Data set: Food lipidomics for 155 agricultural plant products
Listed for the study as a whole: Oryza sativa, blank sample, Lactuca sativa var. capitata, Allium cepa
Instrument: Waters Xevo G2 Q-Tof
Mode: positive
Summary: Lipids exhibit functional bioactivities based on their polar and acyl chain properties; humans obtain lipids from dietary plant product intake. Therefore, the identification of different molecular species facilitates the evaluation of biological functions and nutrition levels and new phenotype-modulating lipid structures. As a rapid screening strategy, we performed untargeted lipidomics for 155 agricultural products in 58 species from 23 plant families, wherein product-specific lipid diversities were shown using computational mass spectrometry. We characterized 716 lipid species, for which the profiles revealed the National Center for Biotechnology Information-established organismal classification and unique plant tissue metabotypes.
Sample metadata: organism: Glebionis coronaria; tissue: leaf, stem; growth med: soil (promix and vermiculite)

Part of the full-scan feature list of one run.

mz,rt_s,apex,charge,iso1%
170.122,520,4.0e2,-,-
873.588,520,3.6e2,-,-
114.088,520,3.3e2,-,-
784.534,521,4.9e2,-,-
732.666,521,4.4e2,-,-
714.520,521,8.6e2,-,-
705.635,521,5.9e2,-,-
967.851,521,3.9e2,1,83
1022.909,521,3.4e2,-,-
147.930,521,9.8e2,-,-
712.491,521,8.1e2,-,-
894.564,521,4.0e2,-,-
967.818,521,3.0e2,-,-
430.370,521,3.0e2,-,-
928.787,521,7.0e2,-,-
906.759,521,4.7e2,-,-
863.809,521,3.5e2,-,-
782.560,521,3.1e2,-,-
786.581,521,3.1e2,-,-
139.120,521,2.9e2,-,-
927.837,522,1.4e3,-,-
690.498,522,1.3e3,-,-
697.465,522,4.2e2,-,-
759.568,522,4.1e2,-,-
1020.888,522,9.3e2,1,59
928.814,522,5.7e2,-,-
907.519,522,4.5e2,-,-
695.451,522,3.6e2,-,-
706.642,522,2.9e2,-,-
704.627,523,1.1e3,-,-
395.369,523,7.3e2,-,-
780.536,523,4.2e2,-,-
207.162,523,3.8e2,-,-
392.282,523,3.5e2,-,-
907.535,523,3.0e2,-,-
862.781,523,9.0e2,-,-
712.476,523,6.0e2,-,-
188.958,523,5.5e2,-,-
863.771,523,4.2e2,-,-
429.370,523,3.6e2,-,-
